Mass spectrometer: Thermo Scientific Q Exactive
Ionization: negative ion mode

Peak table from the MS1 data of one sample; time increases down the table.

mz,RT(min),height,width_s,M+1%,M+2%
171.004,5.80,9.2e4,89,-,-
170.051,5.80,6.1e4,101,-,-
158.871,5.85,1.8e5,87,-,-
160.869,5.85,4.5e4,91,-,-
162.866,5.88,4.9e4,79,-,-
123.949,5.92,2.2e5,15,-,-
301.107,5.95,1.2e5,33,-,-
335.125,6.02,6.8e4,31,-,-
371.101,6.05,5.1e4,27,-,-
248.973,6.07,7.2e4,66,-,-
123.949,6.12,2.9e5,12,-,-
236.033,6.12,4.7e4,28,-,-
123.949,6.22,3.3e5,9,-,-
106.041,6.25,1.0e5,10,-,-
168.135,6.42,2.1e5,9,-,-
123.949,6.44,4.1e5,10,-,-
149.998,6.44,7.3e4,16,-,-
150.115,6.46,7.5e4,40,-,-
203.951,6.46,4.4e4,14,-,-
173.072,6.49,1.2e5,20,-,-
151.062,6.49,7.5e4,65,-,-
167.997,6.51,3.4e5,19,8,-
168.136,6.54,3.2e5,12,9,-
121.053,6.54,9.3e4,34,-,-
345.126,6.54,6.7e4,26,-,-
108.045,6.58,2.3e5,36,-,-
169.064,6.58,9.5e4,33,-,-
121.032,6.61,1.9e5,50,-,-
227.087,6.61,1.4e5,23,-,-
120.045,6.61,5.9e4,39,-,-
360.120,6.61,5.6e4,36,-,-
332.153,6.61,4.7e4,37,-,-
74.024,6.63,2.6e5,53,-,-
203.042,6.63,1.1e5,27,-,-
219.139,6.66,9.6e4,19,-,-
204.135,6.66,6.8e4,29,-,-
220.147,6.66,5.9e4,36,-,-
331.149,6.68,2.0e5,39,-,-
117.038,6.68,6.5e4,47,-,-
135.048,6.68,5.9e4,46,-,-
